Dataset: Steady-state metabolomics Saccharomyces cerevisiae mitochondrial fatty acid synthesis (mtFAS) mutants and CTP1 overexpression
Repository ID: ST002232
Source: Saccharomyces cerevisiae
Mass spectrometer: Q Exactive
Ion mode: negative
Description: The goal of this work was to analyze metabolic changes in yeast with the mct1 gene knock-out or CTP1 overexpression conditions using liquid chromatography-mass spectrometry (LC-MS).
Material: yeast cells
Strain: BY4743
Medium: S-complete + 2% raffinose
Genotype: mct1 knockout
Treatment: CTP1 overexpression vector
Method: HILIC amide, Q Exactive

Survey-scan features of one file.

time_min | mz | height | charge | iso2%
7.99 | 100.934 | 2.2e6 | - | -
8.00 | 154.062 | 1.8e6 | - | -
8.01 | 181.064 | 1.6e6 | - | -
8.02 | 146.083 | 1.7e6 | - | -
8.02 | 238.025 | 1.7e6 | 1 | -
8.02 | 154.062 | 1.6e6 | - | -
8.02 | 194.906 | 2.3e6 | - | -
8.02 | 335.101 | 1.6e6 | - | -
8.03 | 213.125 | 1.3e6 | - | -
8.03 | 319.127 | 1.9e6 | - | -
8.03 | 113.025 | 3.2e6 | - | -
8.03 | 758.047 | 1.3e6 | - | -
8.05 | 267.146 | 6.9e6 | 1 | -
8.05 | 144.067 | 2.0e6 | - | -
8.05 | 377.086 | 1.7e6 | - | -
8.06 | 404.105 | 1.7e6 | - | -
8.06 | 100.934 | 1.6e6 | - | -
8.06 | 181.064 | 1.3e6 | - | -
8.07 | 113.025 | 2.3e6 | - | -
8.07 | 106.041 | 1.5e6 | - | -
8.07 | 121.030 | 1.4e6 | - | -
8.08 | 180.072 | 6.0e6 | - | -
8.08 | 255.133 | 1.4e6 | - | -
8.08 | 154.063 | 2.3e6 | - | -
8.09 | 116.068 | 1.9e6 | - | -
8.10 | 317.101 | 2.3e6 | 1 | -
8.10 | 281.050 | 1.7e6 | 1 | -
8.10 | 216.088 | 1.6e6 | - | -
8.11 | 155.047 | 1.4e6 | - | -
8.11 | 154.063 | 3.5e6 | 1 | -
8.11 | 110.073 | 1.4e6 | - | -
8.12 | 175.061 | 9.0e6 | - | -
8.12 | 106.041 | 4.8e6 | - | -
8.12 | 173.057 | 2.2e6 | - | -
8.12 | 235.072 | 1.7e6 | - | -
8.12 | 295.998 | 6.7e6 | 1 | -
8.12 | 171.041 | 4.2e6 | - | -
8.13 | 187.098 | 2.4e6 | 1 | -
8.13 | 233.078 | 3.6e6 | - | -
8.13 | 182.057 | 1.8e6 | - | -
8.13 | 323.079 | 1.4e6 | - | -
8.14 | 135.030 | 8.0e6 | 1 | -
8.14 | 155.047 | 1.9e6 | - | -
8.14 | 305.081 | 1.4e6 | 1 | -
8.14 | 106.041 | 3.2e6 | - | -
8.15 | 135.895 | 1.4e6 | - | -
8.15 | 184.062 | 1.3e6 | 1 | -
8.19 | 136.892 | 3.6e6 | - | -
8.19 | 113.025 | 1.6e6 | - | -
8.19 | 370.140 | 1.3e6 | - | -
8.20 | 371.136 | 4.6e6 | 1 | 4
8.20 | 334.070 | 1.7e6 | - | -
8.21 | 130.092 | 1.3e6 | - | -
8.22 | 241.012 | 3.9e6 | 1 | -
8.23 | 106.041 | 5.7e6 | 1 | -
8.23 | 111.020 | 2.0e6 | - | -
8.23 | 219.099 | 4.3e6 | - | -
8.24 | 130.092 | 1.3e6 | - | -
8.24 | 116.075 | 1.9e6 | - | -
8.25 | 280.997 | 3.3e6 | 1 | -
8.27 | 113.025 | 2.2e6 | - | -
8.28 | 114.053 | 2.5e6 | - | -
8.29 | 173.093 | 5.5e6 | - | -
8.29 | 216.088 | 2.0e6 | 1 | -
8.30 | 283.105 | 2.1e6 | - | -
8.30 | 219.046 | 2.0e6 | - | -
8.30 | 182.075 | 3.2e6 | - | -
8.30 | 253.131 | 1.8e6 | - | -
8.30 | 163.061 | 1.7e6 | - | -
8.31 | 111.020 | 2.4e6 | - | -
8.31 | 181.078 | 1.7e6 | - | -
8.32 | 179.035 | 4.9e6 | - | -
8.32 | 114.051 | 1.3e6 | - | -
8.33 | 114.052 | 2.9e6 | - | -
8.33 | 135.046 | 2.1e6 | 1 | -
8.34 | 217.048 | 6.2e6 | - | -
8.34 | 114.052 | 3.0e6 | - | -
8.34 | 269.070 | 1.9e6 | 1 | -
8.35 | 111.020 | 2.4e6 | - | -
8.36 | 114.053 | 4.0e6 | - | -
8.36 | 207.089 | 1.4e6 | - | -
8.37 | 251.101 | 3.0e6 | - | -
8.38 | 267.075 | 2.0e6 | - | -
8.38 | 142.051 | 6.1e6 | 1 | -
8.38 | 175.073 | 2.0e6 | - | -
8.39 | 89.025 | 6.2e6 | - | -
8.40 | 111.020 | 2.5e6 | 1 | -
8.40 | 181.078 | 1.5e6 | - | -
8.40 | 215.033 | 6.5e6 | - | -
8.40 | 71.014 | 3.6e6 | 1 | -
8.42 | 89.025 | 6.7e6 | - | -
8.42 | 119.035 | 2.6e6 | - | -
8.42 | 217.030 | 2.3e6 | - | -
8.42 | 294.119 | 2.1e6 | 1 | -
8.43 | 85.030 | 1.5e6 | - | -
8.44 | 114.062 | 1.4e6 | - | -
8.45 | 113.025 | 4.0e6 | 1 | -
8.45 | 111.020 | 2.1e6 | - | -
8.45 | 130.092 | 1.4e6 | - | -
8.45 | 196.059 | 1.3e6 | - | -
